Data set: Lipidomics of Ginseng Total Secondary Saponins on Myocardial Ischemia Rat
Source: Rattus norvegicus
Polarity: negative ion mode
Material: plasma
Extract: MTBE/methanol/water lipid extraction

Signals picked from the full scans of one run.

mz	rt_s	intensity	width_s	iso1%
875.687	786	5.6e4	7	52
792.613	786	1.9e4	5	56
846.562	786	1.6e4	7	55
805.595	786	8.4e3	10	-
817.644	787	7.0e4	7	51
868.644	787	4.1e4	5	53
894.660	787	1.8e4	5	56
885.630	787	1.1e4	5	66
888.679	787	7.7e3	4	-
869.676	788	2.8e4	5	58
780.593	788	2.7e4	5	61
920.676	788	2.4e4	5	52
600.390	788	1.2e4	30	-
818.628	788	1.2e4	8	42
872.638	788	9.2e3	7	53
843.659	789	4.6e5	8	48
911.648	789	4.8e4	7	46
833.632	789	3.1e4	7	-
860.651	789	2.6e4	7	42
421.830	789	1.6e4	8	46
901.619	789	9.0e3	7	47
804.592	790	1.8e4	10	-
872.684	792	2.0e4	5	60
806.608	792	1.5e4	5	44
940.682	792	9.1e3	6	57
834.623	793	2.1e5	4	46
860.639	793	7.5e4	5	47
902.611	793	2.4e4	4	57
851.613	793	1.4e4	4	37
824.594	793	1.3e4	6	59
966.698	793	7.6e3	5	-
728.561	794	2.1e4	5	34
910.655	794	1.8e4	4	41
936.671	794	1.6e4	4	47
874.666	795	6.1e4	11	55
896.688	795	1.5e4	11	57
925.663	796	1.2e5	11	58
797.655	796	4.0e4	9	39
850.647	796	1.5e4	10	35
858.752	796	7.6e3	8	26
857.675	797	4.2e6	7	52
428.838	797	1.2e5	7	55
428.843	797	3.6e4	7	45
858.717	797	1.1e4	7	26
754.577	797	1.0e4	7	-
831.660	798	7.9e5	5	51
847.647	798	8.3e4	11	66
771.639	798	1.5e4	7	55
416.332	798	1.3e4	3	-
858.601	798	9.8e3	7	27
899.648	799	4.3e4	9	56
886.655	799	1.8e4	10	54
756.592	799	1.3e4	5	55
912.671	799	1.1e4	6	58
415.830	799	1.1e4	6	-
883.691	800	2.1e4	8	59
941.638	800	1.8e4	11	32
821.632	800	1.5e4	9	57
951.235	801	3.5e4	6	73
993.651	801	1.1e4	8	-
854.673	802	3.5e4	6	53
690.605	802	3.5e4	6	54
915.635	802	1.8e4	12	62
680.576	802	8.7e3	5	52
828.658	803	2.4e4	5	50
885.550	803	7.8e3	9	43
859.694	804	6.2e4	4	68
806.608	804	1.5e4	5	37
833.678	805	1.4e4	4	54
922.692	805	1.3e4	5	63
877.702	806	2.0e4	6	51
808.623	806	1.9e4	5	43
896.674	806	1.2e4	5	55
871.691	807	1.3e5	9	57
939.679	807	1.0e4	7	57
900.670	807	9.4e3	5	44
861.662	807	9.1e3	10	-
845.675	808	1.7e6	6	48
913.663	808	1.2e5	7	52
835.647	808	6.8e4	7	51
862.666	808	5.9e4	7	49
422.838	808	5.2e4	6	59
785.655	808	2.7e4	6	50
929.638	808	1.8e4	6	39
422.843	808	1.6e4	6	41
710.631	808	1.3e4	7	65
890.693	808	9.0e3	5	53
903.635	809	2.6e4	7	47
884.686	809	1.4e4	7	54
981.652	809	1.2e4	9	59
930.656	809	8.1e3	9	54
968.713	809	7.8e3	5	57
684.615	809	7.5e3	7	49
874.700	811	4.7e4	5	50
741.497	811	1.5e4	18	17
854.578	811	8.6e3	16	-
842.673	812	2.9e4	5	62
938.686	812	1.9e4	5	46
964.703	812	8.4e3	5	56
802.561	812	8.2e3	20	-
678.604	812	7.9e3	4	46
756.593	813	1.1e4	5	39
888.670	813	1.1e4	8	50
847.695	815	8.7e3	4	56
829.559	815	7.4e3	20	-
872.683	816	1.1e4	5	41
758.608	816	1.0e4	6	-
859.636	817	2.8e4	6	72
851.658	817	2.4e4	11	-
914.686	817	1.8e4	5	56
944.673	817	8.0e3	11	82
927.679	818	1.9e5	9	51
885.707	818	5.2e4	8	54
943.653	818	2.3e4	9	48
463.839	818	8.0e3	9	-
859.690	819	3.4e6	7	51
429.845	819	1.0e5	7	66
799.670	819	4.2e4	7	62
429.851	819	3.1e4	7	45
724.507	819	2.1e4	20	30
698.631	819	1.6e4	6	54
860.733	819	1.4e4	7	17
677.497	819	9.5e3	7	-
860.768	819	9.4e3	7	21
860.634	819	8.7e3	9	26
652.625	819	8.3e3	6	-
860.625	819	8.1e3	6	28
860.795	819	7.6e3	6	-
849.662	820	7.9e4	10	55
876.682	820	6.5e4	10	43
646.615	820	1.8e4	6	46
927.652	820	8.7e3	6	32
692.620	821	1.3e5	7	45
898.702	821	1.7e4	10	71
731.631	821	1.1e4	5	51
620.599	821	9.7e3	4	-
666.604	822	4.6e4	6	50
917.650	822	2.5e4	12	48
682.591	822	2.4e4	7	62
810.683	822	1.5e4	4	40
852.662	822	1.2e4	10	36
760.608	822	1.1e4	4	-
656.576	822	8.8e3	5	-
709.611	822	8.7e3	7	66
856.688	823	9.6e4	6	55
826.559	823	5.0e4	70	47
995.667	823	1.6e4	12	54
846.660	823	1.1e4	5	56
924.676	823	8.6e3	5	48
1025.256	825	4.1e4	6	80
861.712	827	1.5e4	7	80
694.636	827	8.3e3	7	-
873.707	828	4.7e5	8	49
890.698	828	3.0e4	8	47
436.854	828	1.6e4	7	47
713.474	829	1.2e5	53	36
712.647	829	7.9e4	5	51
941.695	829	5.5e4	8	52
863.679	829	3.3e4	9	57
702.618	829	2.2e4	7	52
666.641	829	1.7e4	5	44
741.497	829	1.5e4	39	-
931.667	829	1.3e4	7	59
729.637	829	1.1e4	7	39
1009.683	829	9.1e3	8	60
680.620	831	9.3e4	5	49
634.615	831	1.3e4	5	44
697.611	831	1.2e4	5	47
706.636	831	1.0e4	7	45
670.592	832	2.1e4	7	44
870.706	832	9.2e3	7	62
802.562	835	1.0e4	105	53
740.494	836	3.9e4	39	-
726.663	840	1.6e4	8	60
960.745	840	1.3e4	5	49
887.724	842	5.0e4	8	57
720.652	842	2.4e4	5	49
955.712	842	7.6e3	7	44
694.636	843	5.8e5	7	44
684.607	843	8.2e4	7	47
711.626	843	6.2e4	7	47
648.631	843	3.2e4	7	61
762.624	843	3.1e4	7	52
733.647	843	1.6e4	7	49
696.652	851	1.2e4	5	47
1099.277	852	2.2e4	5	99
740.679	852	1.1e4	7	39
708.652	854	6.6e4	7	46
698.623	854	1.8e4	7	45
725.642	854	8.6e3	7	47
988.777	862	1.5e4	7	50
722.667	869	1.4e4	7	61
868.742	871	8.2e3	5	71
1173.296	883	1.3e4	7	88
868.742	884	1.1e4	7	69
937.708	894	1.1e4	9	76
713.475	912	2.6e4	11	42
827.563	912	1.0e4	14	-
939.724	917	8.7e3	8	-
899.736	920	8.7e3	7	66
713.474	941	5.0e4	21	35
826.559	942	2.7e4	25	51
740.493	943	1.6e4	12	38
853.578	944	8.0e3	21	43
968.824	959	7.8e3	8	59
978.853	962	2.3e4	9	55
952.837	963	7.8e3	9	65
740.494	976	2.3e4	22	41
853.579	976	1.1e4	24	37
978.853	978	2.8e4	10	72
828.555	978	9.6e3	25	52
952.836	980	1.1e4	9	72
966.853	981	1.1e4	9	55
966.853	1000	1.2e4	9	74
980.869	1002	4.1e4	10	72
970.839	1002	8.6e3	9	53
1123.941	1015	1.0e4	12	61
980.868	1021	5.5e4	9	64
970.840	1022	9.4e3	10	75
